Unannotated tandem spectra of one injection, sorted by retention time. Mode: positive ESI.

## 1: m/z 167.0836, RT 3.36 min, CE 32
mz:
104.0576, 120.0808, 121.0843, 132.0524
Relative:
28, 133, 999, 35

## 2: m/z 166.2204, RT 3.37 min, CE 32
mz:
103.0544, 120.0809, 131.0493
Relative:
33, 999, 34

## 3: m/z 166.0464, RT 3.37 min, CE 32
mz:
103.0543, 120.0809, 131.0494
Relative:
34, 999, 31

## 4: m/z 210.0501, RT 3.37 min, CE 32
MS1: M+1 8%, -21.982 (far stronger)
mz:
164.0574, 210.0502
Relative:
6, 999

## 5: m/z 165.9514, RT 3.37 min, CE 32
mz:
103.0543, 120.0809, 131.0492
Relative:
31, 999, 33

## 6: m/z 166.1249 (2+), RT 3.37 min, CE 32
mz:
103.0543, 120.0809, 131.0493
Relative:
27, 999, 36

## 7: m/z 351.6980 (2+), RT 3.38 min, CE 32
mz:
70.0651, 71.0489, 84.0445, 86.0966, 102.0550, 112.0870, 115.0861, 129.0647, 132.1018, 158.0911, 166.1131, 175.1192, 195.0756, 209.0921, 213.0852, 222.6563, 230.6346, 241.0829, 256.6289, 271.1805, 277.6392, 286.1514, 286.6414, 287.1803, 287.6725, 288.2003, 290.1652, 295.1561, 295.6583, 302.7697, 313.1699, 313.6661, 342.6932, 343.1871, 351.6982, 427.2769
Relative:
82, 19, 211, 86, 110, 66, 35, 23, 15, 15, 70, 55, 16, 14, 17, 106, 65, 23, 23, 17, 23, 93, 78, 105, 18, 25, 21, 410, 90, 15, 55, 37, 91, 96, 999, 25

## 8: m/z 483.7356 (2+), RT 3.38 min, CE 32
mz:
70.0658, 84.0445, 84.0810, 88.0396, 101.0709, 102.0556, 110.0715, 112.0879, 120.0808, 129.0663, 129.1032, 133.0610, 136.0756, 147.0773, 157.0604, 182.0824, 188.0676, 191.0414, 210.0490, 244.0924, 247.1073, 285.1213, 292.1280, 293.1140, 303.1280, 310.1408, 317.9836, 354.1039, 400.6400, 401.1347, 417.7131, 431.2768, 444.2241, 483.7364, 594.3337, 723.3775
Relative:
67, 277, 140, 175, 602, 71, 245, 78, 83, 178, 181, 424, 302, 94, 85, 78, 116, 140, 363, 291, 94, 101, 141, 144, 75, 181, 149, 199, 133, 71, 203, 109, 87, 999, 202, 233

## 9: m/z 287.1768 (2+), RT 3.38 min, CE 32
mz:
60.0558, 70.0652, 71.0491, 84.0444, 86.0964, 102.0549, 112.0872, 115.0866, 154.0614, 166.1132, 172.0729, 175.1188, 185.1038, 192.1069, 193.1323, 209.0912, 213.1167, 221.6295, 222.1230, 222.6571, 223.1575, 225.6450, 229.1099, 230.6350, 231.1364, 248.6480, 249.1491, 254.1593, 257.6547, 269.1270, 269.6583, 271.1777, 272.1740, 278.1722, 278.6660, 287.1772
Relative:
22, 119, 22, 119, 111, 52, 64, 35, 56, 46, 20, 84, 21, 34, 26, 43, 21, 85, 65, 86, 20, 60, 49, 635, 123, 74, 22, 20, 29, 40, 30, 22, 21, 72, 64, 999

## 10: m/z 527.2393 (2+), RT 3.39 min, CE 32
mz:
84.0445, 86.0965, 87.0554, 88.0393, 101.0709, 110.0714, 132.0774, 138.0912, 141.1022, 155.1181, 183.1129, 200.1395, 201.1431, 211.1083, 213.0984, 221.1028, 226.0817, 228.1345, 243.1081, 249.0981, 324.1395, 342.1801, 413.6758, 452.1866, 470.2203, 475.2093, 518.7290, 527.2462, 584.2413, 695.2675, 712.2990, 809.3120, 826.3435, 827.3461, 949.4208, 950.4000
Relative:
79, 457, 180, 335, 71, 411, 47, 55, 130, 220, 239, 999, 75, 88, 318, 78, 77, 353, 74, 65, 65, 47, 82, 63, 75, 51, 68, 99, 120, 55, 77, 65, 351, 104, 75, 47

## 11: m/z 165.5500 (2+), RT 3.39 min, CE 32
mz:
103.0544, 120.0809, 131.0491
Relative:
26, 999, 33

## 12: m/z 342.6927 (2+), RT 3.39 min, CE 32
mz:
70.0651, 84.0444, 84.0808, 86.0960, 95.0602, 110.0715, 111.0751, 112.0873, 115.0862, 129.1017, 136.0763, 136.0868, 156.0784, 164.0820, 165.0544, 166.1137, 182.0818, 193.1083, 201.1230, 221.1021, 222.6548, 241.0829, 286.1509, 286.6496, 288.2024, 290.1666, 313.1702, 319.1422, 321.8205, 327.4950, 327.8301, 328.1628, 342.6934, 386.1976, 400.2024, 400.6998
Relative:
110, 206, 231, 112, 77, 651, 38, 68, 47, 95, 178, 156, 51, 118, 93, 47, 93, 40, 108, 125, 47, 38, 437, 149, 44, 49, 132, 53, 57, 274, 136, 59, 999, 53, 84, 48

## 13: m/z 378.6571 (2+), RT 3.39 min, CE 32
mz:
70.0288, 70.0653, 84.0448, 87.0555, 88.0394, 98.0236, 99.0553, 110.0715, 112.0872, 113.0716, 116.0707, 120.0814, 141.0661, 196.0646, 198.0909, 227.1159, 231.0979, 244.0982, 246.0474, 255.1073, 283.0945, 304.1061, 305.1301, 312.6228, 313.1126, 325.6274, 348.1437, 348.6443, 352.1334, 360.6483, 361.1455, 369.1512, 369.6529, 370.1554, 378.6602, 581.2167
Relative:
74, 999, 106, 124, 97, 103, 70, 128, 335, 203, 503, 76, 167, 78, 119, 78, 83, 115, 389, 122, 111, 100, 90, 95, 122, 131, 110, 79, 84, 120, 82, 119, 408, 172, 341, 90

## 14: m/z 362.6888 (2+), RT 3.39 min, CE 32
mz:
70.0654, 84.0445, 84.0810, 86.0967, 98.0594, 110.0717, 112.0885, 115.0866, 129.1021, 175.1204, 230.1366, 231.0911, 276.1442, 297.1394, 298.1676, 300.7569, 301.9172, 306.1501, 306.6442, 353.6829, 362.6893, 412.8567, 529.2781, 571.2872, 702.3841
Relative:
67, 51, 69, 46, 46, 89, 57, 51, 42, 57, 45, 45, 70, 145, 52, 35, 35, 91, 44, 117, 999, 39, 75, 83, 75

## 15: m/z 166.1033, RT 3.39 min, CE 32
mz:
103.0544, 120.0809, 131.0493
Relative:
30, 999, 30

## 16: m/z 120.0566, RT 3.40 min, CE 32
mz:
91.0542, 93.0700, 103.0543, 118.0650
Relative:
75, 293, 999, 26

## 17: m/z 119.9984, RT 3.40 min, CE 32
mz:
91.0542, 93.0699, 103.0543, 118.0645
Relative:
84, 282, 999, 30

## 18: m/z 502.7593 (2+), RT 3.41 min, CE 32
mz:
70.0652, 74.0602, 84.0446, 86.0967, 98.0603, 102.0552, 112.0872, 115.0868, 116.0709, 133.0618, 143.0816, 161.0926, 171.0775, 189.0874, 203.1025, 271.1675, 279.1570, 279.6771, 335.6841, 344.1955, 380.1943, 389.1961, 422.7355, 436.7342, 445.7397, 446.2393, 458.2528, 458.7569, 485.2411, 485.7372, 493.7587, 494.2466, 494.7488, 502.7598, 670.3675, 799.4063
Relative:
33, 24, 21, 29, 21, 32, 30, 20, 94, 23, 52, 52, 27, 30, 13, 20, 12, 36, 23, 24, 41, 29, 13, 13, 89, 22, 50, 14, 16, 14, 14, 366, 143, 999, 12, 16

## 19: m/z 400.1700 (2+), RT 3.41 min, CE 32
mz:
70.0652, 84.0442, 86.0964, 87.0556, 88.0394, 96.0447, 98.0238, 110.0720, 112.0868, 113.0718, 115.0877, 116.0708, 140.0348, 141.0664, 156.0753, 157.0616, 195.0762, 196.0626, 255.1061, 291.1087, 312.6261, 313.1993, 321.1357, 348.1396, 352.1209, 364.2141, 377.6563, 378.1735, 386.2110, 391.1995, 391.6910, 501.2366, 581.2137, 615.2728, 640.2939, 641.2647
Relative:
999, 42, 58, 170, 188, 39, 97, 42, 97, 87, 53, 646, 145, 78, 42, 86, 49, 72, 78, 49, 48, 40, 59, 75, 52, 49, 45, 54, 116, 66, 40, 122, 100, 41, 42, 45

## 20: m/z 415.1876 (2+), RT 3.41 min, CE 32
mz:
70.0655, 72.0811, 84.0443, 84.0807, 88.0394, 96.0446, 101.0714, 102.0552, 110.0717, 124.0397, 129.1024, 134.0450, 141.0659, 159.0764, 187.0719, 213.1227, 222.1248, 226.1193, 239.1499, 240.1355, 245.1110, 254.1147, 262.1397, 279.1355, 319.1403, 331.1292, 337.1497, 355.1580, 372.1877, 373.1707, 379.1442, 390.2008, 394.1725, 406.1823, 412.1859, 643.2984
Relative:
78, 84, 452, 514, 113, 106, 157, 407, 118, 224, 999, 369, 675, 831, 473, 98, 92, 523, 140, 330, 99, 176, 482, 72, 75, 171, 450, 71, 94, 212, 74, 82, 83, 116, 193, 292

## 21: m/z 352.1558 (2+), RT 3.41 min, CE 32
mz:
70.0653, 71.0490, 84.0444, 86.0963, 102.0551, 112.0869, 115.0867, 129.0661, 166.1134, 175.1190, 193.1326, 195.0768, 213.0860, 222.6566, 223.1559, 230.6342, 241.0833, 247.6182, 256.6269, 286.1512, 286.6461, 287.1793, 287.6800, 288.2017, 295.1561, 295.6575, 296.1618, 304.1622, 313.1689, 313.6662, 330.1628, 342.6925, 343.1872, 343.6885, 414.2063, 427.2716
Relative:
218, 50, 512, 216, 267, 149, 97, 41, 163, 124, 46, 44, 38, 200, 45, 137, 83, 42, 59, 249, 223, 268, 78, 94, 999, 278, 41, 45, 177, 65, 39, 202, 213, 75, 48, 45

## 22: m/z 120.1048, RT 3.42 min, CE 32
mz:
91.0542, 93.0700, 103.0543, 118.0654
Relative:
80, 305, 999, 29

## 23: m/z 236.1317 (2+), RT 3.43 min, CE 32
mz:
56.0498, 58.0655, 70.0653, 74.0601, 84.0445, 85.0484, 86.0965, 102.0551, 110.0715, 112.0867, 156.0764, 166.0612, 169.1336, 187.1444, 221.9781, 222.1315, 222.6284, 222.9759, 223.0631, 223.1554, 223.4628, 231.1355, 231.6388, 234.1240, 236.1300, 239.1139, 249.1399, 249.6516, 251.1496, 257.1241, 278.1626, 278.6726, 279.1747, 288.1821, 352.1949, 370.2083
Relative:
285, 92, 138, 591, 999, 129, 253, 87, 575, 102, 58, 206, 51, 82, 51, 88, 94, 74, 72, 81, 72, 63, 71, 110, 57, 236, 98, 53, 380, 247, 55, 86, 210, 85, 197, 143

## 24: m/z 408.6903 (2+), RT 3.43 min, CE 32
mz:
72.0808, 82.0651, 84.0444, 84.0809, 101.0710, 102.0549, 110.0586, 114.0545, 120.0807, 128.0705, 129.1024, 134.0452, 155.0818, 199.0712, 222.1238, 225.0876, 239.1503, 240.1344, 245.1128, 252.1338, 253.0823, 262.1388, 271.0923, 310.1062, 328.1132, 344.1687, 363.1660, 372.1895, 373.1740, 381.1769, 390.1960, 399.1846, 400.1927, 408.6923, 427.1842, 546.2949
Relative:
276, 101, 336, 437, 117, 105, 127, 48, 65, 149, 999, 97, 59, 81, 52, 87, 112, 262, 49, 49, 122, 191, 93, 63, 226, 87, 100, 63, 151, 99, 70, 127, 174, 789, 118, 71

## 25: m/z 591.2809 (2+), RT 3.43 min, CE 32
mz:
84.0446, 84.0810, 101.0710, 105.0660, 110.0724, 112.0869, 115.0870, 129.1023, 133.0612, 136.0759, 164.0350, 181.0616, 197.1046, 198.0879, 199.0705, 216.0982, 218.1499, 227.0693, 244.0932, 314.0992, 331.1245, 417.7144, 426.2246, 431.2713, 483.7389, 555.7650, 582.2785, 582.7684, 591.2822, 594.3359, 723.3861, 724.3756, 834.4219, 851.4346, 966.4763, 967.4592
Relative:
46, 43, 26, 192, 30, 24, 20, 67, 27, 72, 22, 72, 24, 18, 35, 139, 23, 23, 49, 27, 39, 26, 21, 51, 22, 27, 22, 34, 999, 94, 55, 23, 24, 59, 99, 33

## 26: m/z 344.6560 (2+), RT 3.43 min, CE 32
mz:
70.0651, 84.0810, 86.0958, 88.0393, 96.0444, 110.0715, 113.0714, 119.0496, 123.0441, 129.1023, 136.0757, 165.0544, 167.0922, 178.0609, 182.0811, 195.0889, 208.0982, 209.0945, 209.6136, 218.1263, 252.1344, 270.6328, 280.1182, 283.6202, 292.6309, 301.1378, 305.6373, 308.1126, 314.1509, 319.1411, 322.6619, 323.1635, 326.1202, 327.1239, 376.1604, 463.2389
Relative:
102, 199, 74, 165, 77, 642, 79, 89, 94, 109, 999, 399, 160, 83, 287, 225, 72, 130, 105, 224, 91, 86, 189, 131, 86, 127, 107, 275, 177, 70, 845, 225, 423, 76, 98, 95

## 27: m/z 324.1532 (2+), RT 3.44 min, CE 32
mz:
70.0298, 70.0654, 72.0809, 84.0445, 88.0392, 102.0550, 110.0718, 112.0873, 115.0865, 127.0868, 130.0504, 142.0869, 148.0608, 157.1102, 169.0960, 170.0809, 187.1080, 188.1107, 215.1030, 231.0796, 239.1507, 241.0809, 241.1308, 259.0906, 286.1508, 287.1428, 304.1654, 306.6376, 311.1971, 371.2010, 397.1802, 415.1881, 416.1801, 433.2040, 434.2081, 532.2672
Relative:
35, 134, 257, 191, 195, 123, 56, 92, 44, 154, 109, 136, 104, 54, 77, 55, 999, 73, 95, 41, 80, 35, 65, 91, 60, 40, 61, 55, 46, 44, 40, 125, 73, 684, 91, 42

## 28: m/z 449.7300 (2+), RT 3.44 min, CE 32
mz:
70.0654, 72.0814, 84.0448, 84.0810, 88.0400, 88.6853, 95.0961, 101.0713, 105.0651, 110.0717, 113.1351, 120.0814, 129.0641, 129.1019, 130.0499, 136.0756, 138.0663, 147.0764, 156.0763, 181.0611, 183.3417, 187.1079, 195.0862, 216.0981, 232.6256, 234.1088, 235.1147, 266.6544, 319.1600, 327.6698, 328.1718, 352.4672, 376.1920, 440.7143, 449.7314, 517.2611
Relative:
239, 91, 241, 188, 81, 64, 63, 158, 68, 665, 60, 206, 63, 352, 152, 69, 60, 347, 70, 75, 73, 74, 112, 84, 70, 236, 262, 66, 92, 999, 205, 64, 95, 72, 377, 122

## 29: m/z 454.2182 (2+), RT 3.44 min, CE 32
mz:
82.9726, 84.0444, 84.0807, 85.2222, 86.0965, 88.0393, 101.0715, 102.0550, 110.0716, 129.1028, 136.0766, 147.1122, 167.0921, 169.1334, 178.0609, 195.0882, 196.1549, 209.1374, 247.1075, 259.1329, 265.1197, 266.1640, 384.6697, 385.1751, 393.6664, 405.6743, 406.1802, 420.6769, 426.6810, 435.6869, 443.2176, 443.4623, 444.6891, 445.1964, 479.3129, 525.2366
Relative:
42, 339, 399, 39, 70, 69, 69, 98, 999, 249, 243, 58, 75, 53, 39, 135, 38, 38, 62, 39, 84, 38, 80, 41, 50, 112, 45, 108, 122, 98, 61, 134, 51, 46, 59, 43

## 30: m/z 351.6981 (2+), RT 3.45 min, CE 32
mz:
70.0651, 84.0445, 86.0966, 102.0552, 112.0870, 113.0709, 115.0869, 166.1137, 175.1194, 193.1333, 195.0763, 222.6557, 223.1602, 230.6336, 241.0802, 256.6267, 268.6340, 277.6389, 286.1498, 286.6469, 287.1811, 287.6792, 288.2033, 290.1670, 295.1566, 295.6566, 304.1668, 313.1700, 313.6672, 334.1791, 342.6924, 343.1883, 343.6889, 351.6982, 414.2105, 427.2756
Relative:
93, 206, 80, 90, 46, 14, 30, 61, 43, 14, 32, 94, 14, 52, 22, 30, 19, 28, 106, 81, 106, 24, 26, 28, 381, 97, 17, 70, 23, 21, 86, 118, 18, 999, 15, 17

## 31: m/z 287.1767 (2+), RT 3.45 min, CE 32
mz:
60.0557, 70.0651, 71.0493, 84.0444, 86.0965, 102.0552, 112.0874, 115.0868, 129.0662, 154.0613, 166.1143, 175.1194, 181.0979, 192.1062, 193.1327, 209.0929, 213.1187, 221.6292, 222.1264, 222.6571, 225.6461, 230.6351, 230.6875, 231.1372, 248.6485, 257.6517, 268.1403, 269.1248, 269.6588, 271.1791, 272.1729, 278.1721, 278.6642, 287.1775, 304.1658, 427.2825
Relative:
22, 113, 30, 129, 123, 57, 69, 37, 26, 38, 46, 84, 21, 38, 19, 40, 18, 90, 52, 75, 46, 580, 24, 95, 71, 29, 29, 22, 28, 21, 19, 71, 54, 999, 16, 17

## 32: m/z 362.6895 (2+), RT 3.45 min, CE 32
mz:
70.0651, 84.0440, 84.0810, 88.0393, 100.9470, 110.0710, 112.9153, 115.0865, 120.0804, 129.0656, 129.1022, 130.0493, 175.1184, 271.0766, 297.1439, 353.6892, 354.1817, 362.6897
Relative:
98, 175, 458, 70, 62, 499, 67, 82, 155, 87, 198, 97, 84, 83, 135, 164, 93, 999

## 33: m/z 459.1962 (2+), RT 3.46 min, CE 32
mz:
72.0809, 84.0445, 84.0810, 88.0400, 100.0396, 101.0708, 102.0553, 110.0719, 126.0552, 128.0343, 128.0712, 129.1026, 134.0460, 145.0607, 172.0614, 185.0923, 211.0715, 213.0874, 226.1190, 229.0820, 239.1508, 240.1359, 244.1303, 245.1146, 257.0774, 262.1398, 272.1238, 355.1625, 372.1900, 373.1731, 385.1319, 390.2001, 400.1847, 546.2877, 661.3162, 662.3273
Relative:
345, 584, 446, 95, 127, 315, 479, 350, 119, 132, 125, 999, 150, 188, 127, 724, 99, 231, 113, 872, 195, 281, 110, 87, 228, 429, 84, 106, 103, 204, 113, 119, 106, 89, 421, 116

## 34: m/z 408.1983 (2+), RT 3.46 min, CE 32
mz:
72.0809, 82.0651, 84.0445, 84.0809, 87.0555, 88.0397, 96.0447, 101.0712, 102.0549, 110.0593, 113.0707, 128.0705, 129.1024, 134.0453, 141.0664, 155.0816, 173.0929, 222.1235, 239.1508, 240.1342, 242.1138, 252.1428, 262.1402, 270.1080, 327.1298, 337.1512, 363.1667, 372.1885, 373.1735, 381.1770, 390.1967, 391.1705, 399.1907, 399.6877, 408.1981, 546.2889
Relative:
174, 83, 285, 440, 79, 56, 75, 169, 111, 143, 109, 166, 999, 115, 63, 56, 90, 61, 142, 299, 204, 124, 238, 199, 216, 56, 316, 106, 204, 142, 119, 68, 66, 114, 294, 122

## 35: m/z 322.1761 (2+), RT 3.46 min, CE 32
mz:
70.0652, 72.0810, 83.0600, 84.0444, 84.0805, 86.0963, 95.0606, 100.9489, 102.0545, 109.0629, 110.0715, 112.0872, 129.1010, 136.0757, 156.1058, 173.9842, 188.1183, 204.6323, 215.9952, 234.5724, 268.1733, 268.6709, 276.0149, 277.1788, 277.6794, 291.1784, 291.6802, 299.0937, 299.5995, 300.1816, 300.6848, 313.0932, 332.2250, 426.2762, 444.2911, 579.3941
Relative:
41, 31, 47, 111, 71, 48, 185, 29, 57, 40, 282, 44, 35, 83, 29, 57, 95, 28, 122, 40, 349, 165, 29, 975, 334, 134, 33, 108, 30, 999, 276, 54, 35, 50, 32, 29

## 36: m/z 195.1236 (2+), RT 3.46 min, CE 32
mz:
53.4739, 55.9346, 71.9291, 72.9370, 81.0435, 84.0445, 84.0807, 84.9598, 86.0965, 89.0597, 89.9398, 90.9476, 102.9480, 105.9348, 107.9505, 117.9348, 118.9422, 123.9452, 125.0713, 125.9612, 129.1024, 131.9511, 134.9575, 135.9452, 136.9520, 149.0676, 149.9613, 153.0677, 163.1149, 163.9773, 167.9721, 176.9837, 240.1328
Relative:
26, 31, 96, 90, 28, 152, 134, 226, 251, 35, 176, 116, 41, 520, 73, 120, 73, 171, 125, 51, 457, 69, 57, 67, 34, 30, 999, 31, 48, 115, 238, 53, 55

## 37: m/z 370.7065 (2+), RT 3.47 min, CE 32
mz:
70.0649, 84.0446, 84.0807, 85.0763, 86.0965, 87.0553, 88.0387, 102.0549, 110.0714, 112.1121, 129.1024, 129.1389, 132.1023, 133.0621, 136.0762, 138.0672, 155.0928, 156.0773, 166.0866, 213.2085, 220.1257, 229.1223, 230.1541, 242.1854, 249.0961, 266.1242, 296.1591, 296.6467, 305.1497, 305.6561, 306.1448, 314.1642, 342.1548, 348.1923, 362.1914, 370.7070
Relative:
62, 109, 257, 97, 325, 133, 64, 52, 999, 111, 210, 139, 48, 63, 69, 43, 160, 68, 45, 46, 49, 42, 50, 214, 79, 160, 57, 78, 91, 64, 57, 131, 50, 47, 73, 577

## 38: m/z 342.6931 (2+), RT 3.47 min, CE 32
mz:
58.0223, 60.0441, 62.1737, 64.5492, 70.0655, 84.0443, 84.0810, 86.0965, 102.0548, 110.0717, 112.0876, 115.0862, 129.1015, 132.1020, 136.0753, 166.1144, 175.1190, 186.0863, 195.0775, 222.6552, 253.6254, 277.4569, 286.1497, 286.6463, 288.2075, 290.1618, 313.1703, 313.6614, 333.0804, 333.1755, 333.6703, 342.6934, 397.1914, 418.3242
Relative:
24, 23, 27, 23, 135, 232, 33, 164, 47, 134, 71, 30, 28, 46, 42, 40, 24, 27, 29, 48, 38, 26, 412, 156, 34, 36, 133, 32, 30, 73, 29, 999, 35, 29

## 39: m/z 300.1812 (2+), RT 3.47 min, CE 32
mz:
70.0652, 83.0603, 84.0442, 84.0806, 95.0603, 103.0539, 110.0713, 120.0810, 121.0845, 129.1026, 130.0500, 166.0619, 196.0950, 235.1196, 259.1659, 266.0217, 268.0039, 268.1742, 268.6693, 277.1798, 277.6798, 282.0524, 282.1181, 283.0477, 284.0340, 286.0278, 291.1783, 302.0601, 327.6711, 332.6628, 367.1884, 376.1975, 376.6955
Relative:
143, 50, 74, 105, 100, 100, 370, 999, 71, 139, 91, 51, 73, 84, 39, 102, 58, 147, 61, 454, 113, 733, 58, 88, 274, 121, 49, 494, 108, 88, 45, 187, 63

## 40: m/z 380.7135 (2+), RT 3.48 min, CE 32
mz:
55.0548, 72.0809, 84.0448, 84.0807, 86.0965, 87.1003, 102.0554, 110.0718, 129.1024, 130.0500, 130.1060, 147.0771, 169.0619, 171.1141, 185.1650, 186.1247, 186.1684, 201.1234, 213.1597, 217.0830, 229.1191, 234.1077, 297.1551, 315.1655, 324.1702, 362.1988, 366.1765, 384.1885, 402.1970, 419.2261, 420.2278, 530.2573, 531.2559, 548.2665, 549.2659, 647.3390
Relative:
21, 377, 32, 183, 999, 40, 25, 85, 737, 23, 25, 36, 21, 25, 921, 171, 65, 40, 283, 27, 21, 93, 67, 55, 56, 56, 27, 73, 88, 117, 24, 133, 22, 343, 57, 44

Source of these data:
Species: Homo sapiens
Instrument: Thermo Q Exactive HF-X Orbitrap
Study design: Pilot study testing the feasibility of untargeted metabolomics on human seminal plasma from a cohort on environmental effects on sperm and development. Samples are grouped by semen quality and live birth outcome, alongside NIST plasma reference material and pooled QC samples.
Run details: birth outcome: Not-live birth; clinical group: low semen quality; material: seminal plasma; seminal quality: LSQ; chromatography: Reversed phase; Acquity UPLC HSS T3 C18 (100 x 2.1mm, 1.8um)
Study: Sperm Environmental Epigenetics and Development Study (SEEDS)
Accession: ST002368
